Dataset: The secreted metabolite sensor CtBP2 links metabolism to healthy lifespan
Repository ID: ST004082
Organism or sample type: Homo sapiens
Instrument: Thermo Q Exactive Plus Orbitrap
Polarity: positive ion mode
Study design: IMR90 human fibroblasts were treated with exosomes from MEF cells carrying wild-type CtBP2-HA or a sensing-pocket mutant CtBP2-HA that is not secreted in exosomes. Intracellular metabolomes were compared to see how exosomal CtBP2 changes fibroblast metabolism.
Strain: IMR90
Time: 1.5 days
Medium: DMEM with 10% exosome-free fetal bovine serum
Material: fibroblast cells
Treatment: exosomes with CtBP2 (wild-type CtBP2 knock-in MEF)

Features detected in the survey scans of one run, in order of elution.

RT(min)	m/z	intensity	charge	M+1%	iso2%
17.82	183.100	6.9e4	-	-	-
17.82	183.104	5.7e4	-	-	-
17.82	365.205	5.2e4	-	-	-
17.82	183.063	4.6e4	-	-	-
17.82	94.058	4.3e4	-	-	-
17.82	365.215	4.2e4	-	-	-
17.82	96.936	3.2e4	-	-	-
17.82	182.741	1.5e4	-	-	-
17.83	365.190	8.5e4	-	-	-
17.83	183.166	8.0e4	-	-	-
17.83	91.039	6.1e4	-	-	-
17.83	103.039	5.9e4	-	-	-
17.83	69.032	5.5e4	-	-	-
17.83	182.820	3.4e4	-	-	-
17.83	182.611	3.1e4	-	-	-
17.83	183.140	1.8e4	-	-	-
17.84	183.097	8.3e4	-	-	-
17.84	183.006	7.3e4	-	-	-
17.84	201.112	3.4e4	-	-	-
17.84	129.050	3.0e4	-	-	-
17.85	365.135	6.7e4	-	-	-
17.85	147.060	6.5e4	-	-	-
17.85	291.180	5.8e4	-	-	-
17.85	100.047	5.4e4	-	-	-
17.85	185.095	1.3e4	-	-	-
17.86	81.033	1.4e5	-	-	-
17.86	365.244	1.2e5	-	-	-
17.86	177.622	1.1e5	-	-	-
17.86	364.420	1.4e4	-	-	-
17.87	112.047	8.6e4	-	-	-
17.87	456.125	5.8e4	-	-	-
17.88	243.107	1.2e5	-	-	-
17.88	165.071	8.4e4	-	-	-
17.88	280.058	6.1e4	-	-	-
17.88	273.117	3.0e4	-	-	-
17.88	81.033	1.2e5	-	-	-
17.88	183.059	1.1e5	-	-	-
17.88	228.144	9.2e4	-	-	-
17.88	365.087	9.2e4	-	-	-
17.88	345.138	7.8e4	-	-	-
17.88	363.149	4.9e4	-	-	-
17.88	527.217	2.9e4	-	-	-
17.88	67.563	2.1e4	-	-	-
17.89	201.116	1.4e5	-	-	-
17.89	183.116	1.1e5	-	-	-
17.89	365.247	8.7e4	-	-	-
17.89	183.067	4.3e4	-	-	-
17.89	194.571	1.2e4	-	-	-
17.90	483.164	1.0e5	2	47	-
17.90	389.110	6.9e4	-	-	-
17.90	418.076	5.9e4	-	-	-
17.90	391.126	5.1e4	2	53	-
17.90	212.113	4.9e4	-	-	-
17.90	394.122	2.8e4	-	-	-
17.91	194.071	1.3e5	-	-	-
17.91	286.109	7.3e4	-	-	-
17.91	258.118	6.6e4	-	-	-
17.91	251.061	5.2e4	-	-	-
17.92	293.099	1.0e5	2	37	-
17.92	214.128	3.6e4	-	-	-
17.92	475.178	3.3e4	-	-	-
17.92	243.118	2.2e4	-	-	-
17.93	375.149	9.7e4	-	-	-
17.93	210.097	6.2e4	-	-	-
17.93	439.228	4.4e4	-	-	-
17.93	183.094	3.6e4	-	-	-
17.93	228.107	2.0e4	-	-	-
17.93	303.083	2.0e4	-	-	-
17.94	87.044	1.0e5	-	-	-
17.94	424.178	3.5e4	-	-	-
17.94	265.175	3.1e4	-	-	-
17.94	283.068	2.7e4	-	-	-
17.94	371.190	2.3e4	-	-	-
17.94	231.026	2.0e4	-	-	-
17.94	312.128	1.5e4	-	-	-
17.94	129.052	1.3e4	-	-	-
17.95	389.122	7.2e4	-	-	-
17.95	252.068	3.8e4	1	18	-
17.95	351.187	2.8e4	-	-	-
17.95	395.086	1.6e4	-	-	-
17.95	410.640	1.3e4	-	-	-
17.95	258.073	4.9e4	-	-	-
17.95	115.039	2.9e4	-	-	-
17.95	157.086	1.5e4	-	-	-
17.95	211.046	1.5e4	-	-	-
17.95	171.101	1.3e4	-	-	-
17.96	210.046	1.3e5	-	-	-
17.96	202.059	6.3e4	-	-	-
17.96	301.586	5.9e4	1	17	-
17.96	302.085	4.6e4	2	21	-
17.96	267.038	2.5e4	-	-	-
17.96	414.082	2.0e4	-	-	-
17.96	202.117	1.8e4	-	-	-
17.96	113.060	1.6e4	-	-	-
17.96	165.080	1.5e4	-	-	-
17.96	182.081	1.5e4	-	-	-
17.96	210.547	1.5e4	-	-	-
17.96	300.586	1.4e4	-	-	-
17.96	189.112	1.4e4	-	-	-
17.96	133.049	1.3e4	-	-	-
